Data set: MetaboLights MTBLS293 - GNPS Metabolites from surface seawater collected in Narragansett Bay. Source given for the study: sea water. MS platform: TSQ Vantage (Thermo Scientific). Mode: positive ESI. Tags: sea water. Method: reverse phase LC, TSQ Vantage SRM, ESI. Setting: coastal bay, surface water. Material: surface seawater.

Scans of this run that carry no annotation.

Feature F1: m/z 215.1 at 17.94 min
197.0 : 100%
173.0 : 24%
159.0 : 19%
215.1 : 16%
144.9 : 15%
182.1 : 13%
169.0 : 13%
94.9 : 11%
187.1 : 10%
157.0 : 9%
119.1 : 8%
155.0 : 8%
130.9 : 7%
173.9 : 6%
142.9 : 5%
171.1 : 4%
121.2 : 4%
133.1 : 4%
179.2 : 4%
198.0 : 3%
105.0 : 3%
107.0 : 3%

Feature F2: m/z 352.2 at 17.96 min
335.0 : 100%
317.2 : 54%
279.1 : 35%
299.1 : 24%
334.4 : 6%
343.6 : 6%
271.2 : 6%
324.1 : 5%
255.1 : 5%
281.2 : 5%
282.3 : 4%
289.2 : 4%
283.3 : 3%
352.5 : 3%
253.1 : 3%
221.3 : 3%
263.3 : 3%
205.1 : 2%
108.7 : 2%

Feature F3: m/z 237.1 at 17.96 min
219.1 : 100%
201.0 : 56%
183.0 : 46%
195.1 : 28%
173.2 : 12%
157.0 : 8%
159.2 : 7%
209.0 : 7%
140.9 : 5%
177.2 : 4%
205.1 : 4%
191.1 : 4%
139.1 : 3%
108.8 : 3%
116.9 : 3%
224.6 : 3%
181.0 : 3%
148.9 : 3%
121.0 : 3%
161.1 : 3%
237.1 : 2%
195.9 : 2%

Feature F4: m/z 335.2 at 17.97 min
318.1 : 100%
300.2 : 42%
282.2 : 18%
291.2 : 9%
319.1 : 7%
317.2 : 7%
244.3 : 6%
299.2 : 3%
264.0 : 3%
198.3 : 3%
185.1 : 3%
164.2 : 3%
215.4 : 2%
225.4 : 2%
252.1 : 2%
214.1 : 2%
271.0 : 2%
306.5 : 2%
274.1 : 2%
156.0 : 2%

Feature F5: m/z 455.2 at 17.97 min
358.2 : 100%
376.2 : 83%
259.2 : 35%
260.1 : 33%
357.3 : 24%
396.4 : 18%
438.1 : 16%
437.2 : 16%
392.4 : 15%
393.1 : 15%
261.1 : 14%
420.1 : 12%
416.3 : 11%
355.2 : 10%
351.1 : 10%
410.5 : 9%
381.3 : 8%
337.2 : 8%
436.6 : 8%
411.0 : 7%
274.9 : 7%
424.3 : 7%

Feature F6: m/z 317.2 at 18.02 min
300.2 : 100%
282.2 : 29%
264.2 : 11%
254.1 : 9%
230.1 : 6%
139.0 : 6%
301.1 : 5%
206.1 : 5%
272.1 : 5%
190.0 : 4%
216.1 : 4%
205.2 : 4%
204.1 : 4%
172.0 : 4%
212.2 : 4%
240.1 : 3%
198.2 : 3%
140.0 : 3%
248.1 : 3%
188.1 : 3%
186.0 : 3%
189.1 : 3%

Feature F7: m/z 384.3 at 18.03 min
317.1 : 100%
331.3 : 43%
365.7 : 31%
259.2 : 24%
348.8 : 24%
313.2 : 24%
366.5 : 22%
339.0 : 17%
343.2 : 16%
229.1 : 15%
194.9 : 14%
340.2 : 14%
309.3 : 13%
291.0 : 12%
306.0 : 12%
298.9 : 12%
299.4 : 11%
320.8 : 11%
292.2 : 10%
257.0 : 10%
348.1 : 10%
289.1 : 10%

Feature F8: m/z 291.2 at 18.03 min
197.1 : 100%
207.1 : 48%
150.9 : 15%
273.2 : 13%
179.0 : 11%
189.0 : 11%
217.0 : 6%
181.0 : 5%
255.2 : 4%
135.0 : 4%
163.1 : 4%
111.0 : 4%
231.0 : 4%
235.2 : 3%
95.0 : 3%
215.3 : 3%
161.1 : 2%
171.2 : 2%

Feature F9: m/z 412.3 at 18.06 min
299.1 : 100%
317.2 : 66%
367.1 : 65%
281.3 : 26%
259.1 : 20%
400.2 : 18%
251.1 : 14%
143.0 : 13%
394.8 : 12%
366.3 : 12%
394.3 : 11%
263.2 : 10%
321.1 : 9%
327.2 : 9%
215.2 : 8%
173.1 : 8%
380.3 : 8%
335.2 : 8%
370.3 : 7%
119.0 : 7%
385.3 : 7%
403.7 : 7%

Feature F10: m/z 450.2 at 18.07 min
352.0 : 100%
334.9 : 82%
370.1 : 62%
316.9 : 41%
253.7 : 38%
299.4 : 36%
432.1 : 26%
352.8 : 26%
278.9 : 25%
441.2 : 23%
300.2 : 22%
433.0 : 21%
438.0 : 20%
353.3 : 18%
431.3 : 16%
387.2 : 14%
254.2 : 14%
237.3 : 13%
217.0 : 13%
442.8 : 12%
415.2 : 11%
441.8 : 11%

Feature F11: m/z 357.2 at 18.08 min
339.1 : 100%
287.0 : 18%
259.1 : 17%
320.9 : 12%
343.5 : 6%
231.0 : 6%
247.3 : 5%
297.0 : 5%
357.1 : 5%
325.1 : 4%
302.6 : 4%
243.3 : 4%
222.9 : 4%
195.4 : 4%
202.0 : 4%
316.4 : 3%
274.1 : 3%
335.3 : 3%
323.5 : 3%
321.4 : 3%
163.1 : 3%
347.6 : 3%

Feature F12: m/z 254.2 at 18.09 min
237.2 : 100%
254.2 : 41%
99.9 : 29%
236.2 : 25%
154.9 : 17%
201.2 : 14%
183.4 : 10%
219.1 : 7%
211.2 : 7%
198.2 : 6%
209.0 : 6%
172.2 : 6%
208.1 : 5%
238.4 : 4%
117.0 : 3%
135.9 : 3%
182.8 : 3%
106.1 : 3%
145.1 : 3%
176.1 : 3%
212.0 : 3%

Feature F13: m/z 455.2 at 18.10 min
357.2 : 100%
375.2 : 59%
259.0 : 27%
437.1 : 23%
419.2 : 18%
301.3 : 14%
391.0 : 13%
410.4 : 12%
395.1 : 12%
311.2 : 11%
359.0 : 11%
378.6 : 10%
414.9 : 9%
373.2 : 8%
398.4 : 7%
281.2 : 7%
436.5 : 7%
333.2 : 7%
411.5 : 6%
229.4 : 6%
417.2 : 6%
215.1 : 5%

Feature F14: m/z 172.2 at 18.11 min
172.1 : 100%
130.0 : 45%
116.0 : 17%
88.9 : 2%
59.8 : 2%
126.0 : 1%
90.0 : 1%

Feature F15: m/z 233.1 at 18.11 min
233.1 : 100%
159.0 : 38%
215.1 : 35%
149.0 : 23%
121.0 : 19%
190.9 : 15%
189.1 : 6%
145.1 : 6%
177.0 : 3%
118.9 : 3%
147.0 : 3%
187.1 : 3%
171.1 : 2%
201.0 : 2%
151.0 : 2%
105.0 : 2%
175.1 : 2%
200.2 : 2%
159.8 : 2%
131.2 : 2%
107.0 : 1%
186.2 : 1%

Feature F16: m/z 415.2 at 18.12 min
299.2 : 100%
317.1 : 98%
334.9 : 80%
396.9 : 47%
281.1 : 25%
222.8 : 14%
369.1 : 9%
263.3 : 9%
253.3 : 8%
163.1 : 7%
326.6 : 7%
397.5 : 7%
379.1 : 7%
302.2 : 6%
415.1 : 6%
248.1 : 6%
177.0 : 5%
229.2 : 4%
325.2 : 4%
368.3 : 4%
190.1 : 4%
199.3 : 4%

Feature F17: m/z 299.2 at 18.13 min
281.2 : 100%
263.2 : 54%
239.1 : 22%
253.1 : 19%
282.2 : 18%
237.0 : 13%
229.1 : 13%
199.2 : 13%
185.0 : 12%
207.1 : 11%
257.1 : 10%
299.2 : 9%
225.1 : 9%
254.2 : 9%
171.1 : 8%
197.0 : 8%
271.1 : 7%
133.2 : 7%
183.1 : 7%
221.1 : 6%
211.1 : 6%
143.2 : 6%

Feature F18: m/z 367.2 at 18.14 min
349.0 : 100%
299.2 : 21%
331.2 : 20%
317.2 : 8%
263.2 : 7%
284.2 : 6%
281.4 : 5%
313.1 : 4%
298.7 : 3%
225.2 : 3%
303.4 : 3%
334.9 : 3%

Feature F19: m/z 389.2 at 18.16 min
371.2 : 100%
319.1 : 44%
273.1 : 33%
291.1 : 28%
313.0 : 24%
331.3 : 23%
389.4 : 22%
344.1 : 20%
352.9 : 19%
326.1 : 17%
237.3 : 14%
357.3 : 12%
225.1 : 11%
292.4 : 11%
325.3 : 10%
317.3 : 10%
372.0 : 8%
211.0 : 8%
308.2 : 7%
345.3 : 7%
311.0 : 7%
339.2 : 7%

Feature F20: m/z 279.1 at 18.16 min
202.0 : 100%
201.0 : 77%
279.1 : 28%
219.1 : 8%
203.2 : 5%
262.2 : 4%
235.9 : 3%
206.1 : 2%
239.0 : 2%

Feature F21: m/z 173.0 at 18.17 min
130.1 : 100%
173.1 : 50%
116.0 : 38%
131.8 : 10%
131.1 : 10%
59.9 : 4%
117.0 : 3%

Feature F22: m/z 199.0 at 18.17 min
199.2 : 100%
97.0 : 69%
83.0 : 64%
106.9 : 55%
157.9 : 50%
120.9 : 35%
69.0 : 34%
81.0 : 33%
93.0 : 33%
95.0 : 29%
111.0 : 29%
113.9 : 24%
79.0 : 21%
181.1 : 20%
100.0 : 19%
86.0 : 16%
71.9 : 15%
128.1 : 14%
135.0 : 13%
125.1 : 11%
66.9 : 10%
84.0 : 10%

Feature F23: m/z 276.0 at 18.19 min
234.8 : 100%
215.1 : 35%
258.2 : 31%
216.0 : 24%
276.2 : 23%
257.2 : 14%
234.1 : 10%
252.6 : 7%
242.1 : 7%
261.2 : 6%
231.2 : 5%
267.4 : 5%
172.8 : 4%
131.1 : 4%
204.3 : 4%
170.9 : 4%
233.3 : 4%
192.2 : 3%
206.0 : 2%
158.7 : 2%

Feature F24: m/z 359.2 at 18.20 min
342.2 : 100%
341.2 : 12%
278.1 : 12%
198.0 : 4%
324.2 : 4%
197.2 : 3%
200.1 : 2%
315.1 : 2%
134.2 : 2%
246.9 : 2%

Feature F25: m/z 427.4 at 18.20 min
269.0 : 100%
287.1 : 47%
409.1 : 30%
129.0 : 25%
409.9 : 16%
301.1 : 13%
381.2 : 10%
320.3 : 8%
382.2 : 7%
273.6 : 7%
347.2 : 6%
345.3 : 6%
248.1 : 6%
315.0 : 5%
391.2 : 5%
384.2 : 4%
311.6 : 4%
176.2 : 3%
147.1 : 3%
313.2 : 3%
306.0 : 3%
251.2 : 3%

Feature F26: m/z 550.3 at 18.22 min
533.3 : 100%
497.2 : 77%
514.8 : 44%
518.9 : 32%
527.2 : 31%
414.8 : 27%
505.1 : 26%
438.3 : 22%
429.3 : 21%
316.1 : 21%
259.3 : 19%
340.1 : 17%
434.1 : 17%
456.8 : 13%
183.7 : 12%
532.5 : 12%
435.1 : 11%
489.2 : 7%
301.1 : 6%
231.1 : 4%

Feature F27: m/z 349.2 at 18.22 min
331.2 : 100%
299.4 : 57%
313.3 : 31%
281.2 : 26%
317.2 : 25%
332.2 : 17%
236.9 : 11%
307.3 : 6%
189.2 : 6%
239.3 : 6%
195.1 : 6%
303.2 : 5%
201.3 : 5%
285.4 : 5%
181.0 : 5%
295.3 : 5%
197.2 : 5%
312.7 : 5%
215.2 : 5%
171.1 : 5%
251.4 : 5%
175.2 : 5%

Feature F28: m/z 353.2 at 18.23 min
335.2 : 100%
317.1 : 34%
308.8 : 32%
267.1 : 32%
196.9 : 28%
293.0 : 27%
193.3 : 25%
334.1 : 20%
321.2 : 20%
223.1 : 19%
311.3 : 18%
306.8 : 16%
275.2 : 15%
336.2 : 14%
295.0 : 14%
247.2 : 13%
208.0 : 13%
352.9 : 12%
298.2 : 10%
325.2 : 10%
336.7 : 10%
261.3 : 10%

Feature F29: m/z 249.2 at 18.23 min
231.1 : 100%
175.2 : 54%
213.1 : 23%
193.0 : 20%
137.1 : 20%
192.4 : 18%
189.1 : 17%
217.1 : 15%
208.0 : 15%
249.2 : 12%
207.2 : 10%
203.0 : 6%
229.1 : 6%
173.3 : 5%
167.2 : 5%
165.3 : 5%
171.1 : 5%
111.1 : 4%
148.9 : 3%
222.3 : 3%
109.0 : 2%
221.3 : 2%

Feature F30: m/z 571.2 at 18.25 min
473.1 : 100%
553.1 : 79%
399.2 : 59%
381.2 : 46%
535.1 : 18%
400.2 : 13%
543.9 : 10%
561.6 : 8%
525.0 : 8%
489.9 : 8%
473.7 : 7%
554.2 : 7%
498.4 : 7%
416.9 : 7%
415.4 : 5%
538.5 : 4%
379.2 : 4%
452.5 : 4%
363.3 : 3%
491.2 : 3%
371.4 : 3%
291.1 : 3%
